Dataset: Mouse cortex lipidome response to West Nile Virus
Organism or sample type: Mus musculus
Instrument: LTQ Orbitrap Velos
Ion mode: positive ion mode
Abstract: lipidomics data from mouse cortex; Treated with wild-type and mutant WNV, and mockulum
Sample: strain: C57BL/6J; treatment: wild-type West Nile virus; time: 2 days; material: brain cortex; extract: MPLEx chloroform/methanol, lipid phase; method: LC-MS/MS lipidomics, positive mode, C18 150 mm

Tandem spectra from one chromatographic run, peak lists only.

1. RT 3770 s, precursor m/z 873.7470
strong (>30%): 183.9823
medium (5-30%): 185.0590 186.0821 590.7607 591.4008 606.6144 607.4456 609.6779 688.8413 710.6284 739.7136 785.5730 795.6738 812.7253 814.8082 855.8403 856.5487
weak (<5%): 697.8649

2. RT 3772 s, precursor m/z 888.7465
strong (>30%): 812.6820
medium (5-30%): 649.7397 650.7673 668.6957 811.7432 830.7747
weak (<5%): 813.4734 829.6158 851.7175

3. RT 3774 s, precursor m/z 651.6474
strong (>30%): 633.6560
medium (5-30%): 341.2513 367.2457 621.7736 631.6133
weak (<5%): 567.6464 632.5804

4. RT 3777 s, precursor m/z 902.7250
strong (>30%): 326.1773 386.2695 492.2739 649.8884 704.5216 800.8749 811.7960 844.2838 846.3802 857.9453 883.8976 884.9014 885.7655
medium (5-30%): 396.3862 632.3956 717.6158 841.8022

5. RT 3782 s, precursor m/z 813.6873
strong (>30%): 631.6896 632.7046 633.6732 651.6899
medium (5-30%): 635.6782 649.6910 650.6959
weak (<5%): 265.2166 619.6796 620.7036 621.6837 630.6904 634.6686 648.7208 795.8086

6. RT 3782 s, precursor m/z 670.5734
strong (>30%): 385.3393 607.6480 625.7244 652.7072 670.5811
medium (5-30%): 268.2123 278.3228 319.8170 464.1869 582.5558 592.3663 612.8758 634.9091 653.6678
weak (<5%): 208.1623 540.5331 579.5880 625.0599

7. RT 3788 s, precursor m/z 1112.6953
strong (>30%): 1067.6737
medium (5-30%): 363.3684 478.2979 486.3372 646.7094 653.5464 663.7119 689.6428 822.7826 1011.6305 1052.9551 1069.8474 1094.9491
weak (<5%): 329.9424 727.5070 751.4777 928.8113 993.5968

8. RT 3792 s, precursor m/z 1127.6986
strong (>30%): 1109.3319 1110.0132
medium (5-30%): 500.5475 530.4537 846.7010 859.1344 902.3718 907.8564 1009.8882 1013.8149 1039.9158 1067.8516 1068.7202 1081.5814 1083.7568 1090.9041 1095.8350 1113.3629

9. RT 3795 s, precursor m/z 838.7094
strong (>30%): 184.0730 290.2838 291.2868 655.6191
medium (5-30%): 146.9812 207.9971 230.1054 264.2680 278.2834 279.2873 292.2913 309.2972 367.8126 653.5473 654.6127 658.6460 773.5543 779.6105

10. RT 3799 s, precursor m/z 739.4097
strong (>30%): 365.3155 722.3231
medium (5-30%): 339.9359 347.2780 721.4062
weak (<5%): 364.3550

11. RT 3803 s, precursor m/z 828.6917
strong (>30%): 687.6421 772.5999 810.8029
medium (5-30%): 242.0247 247.2818 590.4296 700.8937 789.7393

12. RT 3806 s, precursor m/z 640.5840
strong (>30%): 264.1922 622.6462 640.5801
medium (5-30%): 292.3535 605.5967 623.5753
weak (<5%): 230.1103 283.2491 311.3184 402.4348 469.4310 479.4485 572.6502 577.9943 580.3002 604.5628

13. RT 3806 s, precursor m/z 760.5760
strong (>30%): 184.0286 281.0211 505.1427
medium (5-30%): 282.0037 283.0389 341.0749 357.0894 429.2226 430.2090 431.1037 503.1655 504.1681 619.6164 743.4019
weak (<5%): 342.0098 343.0588 355.1445 742.7083

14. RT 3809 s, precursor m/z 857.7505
strong (>30%): 184.0727
medium (5-30%): 120.9647 185.0756 207.1637 207.9971 293.9676 338.1975 633.6047 673.5158
weak (<5%): 211.1785 235.1798 302.7761 324.7333 390.6714 568.7896 643.5446 679.7086 694.7682

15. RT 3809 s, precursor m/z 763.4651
strong (>30%): 184.0729
medium (5-30%): 149.0442 185.0766 186.0774
weak (<5%): 95.0855 97.1012 109.1012 124.9994 221.0829 264.2668 283.0462 301.0576 302.0580 322.0132 361.0269 623.4989

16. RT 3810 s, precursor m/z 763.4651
strong (>30%): 328.0305 341.2781 378.3441 553.5255 587.4323 602.5098 623.4769 665.7217 746.8638
medium (5-30%): 167.9715 311.3546 396.2887 414.4047 728.9852

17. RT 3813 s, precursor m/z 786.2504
strong (>30%): 184.0456 185.1594 309.0468 488.7473 530.3983 666.5593 759.0188 761.9705 767.7632 771.3699

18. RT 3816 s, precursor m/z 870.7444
strong (>30%): 184.0430 794.7389 812.7147
medium (5-30%): 632.6954 650.7325
weak (<5%): 795.4448

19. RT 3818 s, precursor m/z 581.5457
strong (>30%): 525.2160
medium (5-30%): 357.3826 463.3076 509.4825 526.2595 535.4856 563.3866
weak (<5%): 401.3101 451.6577

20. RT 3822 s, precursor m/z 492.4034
strong (>30%): 282.2738 432.5274 439.4868
medium (5-30%): 266.2631 386.4374 447.3202 474.2692

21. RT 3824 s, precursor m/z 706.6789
strong (>30%): 184.0728
medium (5-30%): 264.2677 580.3656
weak (<5%): 128.8682 216.0158 231.7838 348.2781 406.2292 464.4186 602.3773 624.3416 644.0803 669.6183

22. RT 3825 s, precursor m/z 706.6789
strong (>30%): 580.4108
medium (5-30%): 149.0995 435.3673 479.6890 579.5394 581.5591 634.6416
weak (<5%): 451.4267 583.4587 588.7325 608.4358 694.2244 696.8652

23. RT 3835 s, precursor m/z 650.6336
strong (>30%): 632.6766
medium (5-30%): 341.3884 384.3622
weak (<5%): 169.0940 171.1512 183.1421 185.1210 201.1088 209.1477 213.2414 223.0995 237.1545 267.2585 284.2270 339.2490 364.3589 367.2515 633.8221

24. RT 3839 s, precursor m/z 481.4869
strong (>30%): 426.4717 427.4767 481.4917
medium (5-30%): 406.4310 407.4746 425.4876
weak (<5%): 388.2758 389.4259 390.4083 405.4812 408.4515 409.4640

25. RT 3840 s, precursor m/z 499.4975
strong (>30%): 311.1927 419.2855 443.1849 456.2425 463.5453
medium (5-30%): 319.2437 342.3507 427.3630 437.3268 441.6945 481.4998

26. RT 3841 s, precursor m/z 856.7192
strong (>30%): 573.3464 601.9518 671.6215 715.6428 769.4900 800.4528 811.0450 819.7246 838.9254
medium (5-30%): 235.1178 503.4655 574.4186 694.7065 733.4764 768.6934 829.8857 837.9495 839.8630

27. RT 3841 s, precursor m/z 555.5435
strong (>30%): 359.1609 474.3813 499.5585
medium (5-30%): 137.1168 197.0971 255.1566 273.1807 309.2329 341.3777 476.3881 479.4553 482.3137 525.3121 537.7137

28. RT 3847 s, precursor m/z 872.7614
strong (>30%): 184.0728
medium (5-30%): 185.0765 186.0772 634.6476
weak (<5%): 124.9994 284.2939 302.3043 652.6578

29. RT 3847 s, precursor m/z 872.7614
strong (>30%): 184.0428 311.0023 598.5747 652.7994 814.8105
medium (5-30%): 184.9198 186.1890 501.7018 597.5443 672.8628 753.7318 774.2769 809.7427 830.8282 836.8998 853.7747 854.8269 860.3501

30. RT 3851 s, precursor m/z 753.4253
strong (>30%): 379.3928 736.3501
medium (5-30%): 340.0216 361.3906
weak (<5%): 392.4417 735.1542
